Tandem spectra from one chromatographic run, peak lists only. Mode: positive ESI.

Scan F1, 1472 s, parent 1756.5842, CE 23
198.5872 929; 210.7594 763; 259.4972 905; 352.2578 925; 799.8575 918;
1302.2290 825; 1657.4417 999

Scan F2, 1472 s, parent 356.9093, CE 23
73.0467 694; 91.0575 999; 156.1431 661; 287.0069 965; 334.0287 763

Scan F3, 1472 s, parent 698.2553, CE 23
108.8882 559; 221.0841 505; 225.0432 567; 239.0949 786; 295.1027 722;
297.6861 551; 369.1219 999; 393.0743 552; 555.4982 562; 596.6392 541;
639.0251 588

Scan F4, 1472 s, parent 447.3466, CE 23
89.0795 823; 220.1134 896; 346.0468 850; 357.3286 810; 358.9238 839;
429.1479 999

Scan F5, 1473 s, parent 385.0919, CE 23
50.3536 82; 52.3187 84; 59.4054 76; 85.6249 83; 114.4151 70;
164.6311 103; 164.6392 93; 175.7489 82; 249.6621 79; 271.3018 81;
295.0252 80; 385.0923 999

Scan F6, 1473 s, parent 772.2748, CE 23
80.9477 890; 185.2382 851; 205.0476 899; 237.2627 999; 294.2225 955

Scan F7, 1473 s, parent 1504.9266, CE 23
150.0928 865; 159.6383 757; 176.0060 814; 217.8279 800; 226.9919 732;
245.4334 834; 262.6347 706; 266.3579 979; 295.4669 762; 509.1432 999;
513.0229 868; 516.7816 735; 537.4337 911; 695.2278 826; 714.7880 874;
1427.5725 861

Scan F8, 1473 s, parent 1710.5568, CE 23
186.4884 813; 225.6488 810; 251.5430 999; 262.4364 930; 436.4368 858;
532.3586 804; 703.9429 907; 1414.5537 834

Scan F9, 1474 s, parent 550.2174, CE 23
112.8718 770; 193.0025 732; 366.3608 999; 452.2631 916; 494.9110 779;
498.9556 931

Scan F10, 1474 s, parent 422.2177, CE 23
112.0172 925; 136.9274 910; 186.0844 999; 289.2111 985

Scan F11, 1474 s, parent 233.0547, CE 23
85.1056 261; 161.8964 248; 173.8423 245; 233.0550 999

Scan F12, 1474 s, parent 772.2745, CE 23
90.0334 709; 246.0960 704; 410.1606 843; 476.3478 782; 641.8774 816;
708.9488 738; 755.0425 999

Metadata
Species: Homo sapiens
Mass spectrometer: Thermo Orbitrap Exploris 240
Run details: strain: HFF-hTERT fibroblasts; material: cultured fibroblast cells; time: 48 hours post infection; treatment: HCMV infection (TB40/E-GFP); sample source: Primary human fibroblast cells (HFF); chromatography: Reversed phase; Phenomenex Kinetex C18 (100 x 2.1mm,2.6um)
Data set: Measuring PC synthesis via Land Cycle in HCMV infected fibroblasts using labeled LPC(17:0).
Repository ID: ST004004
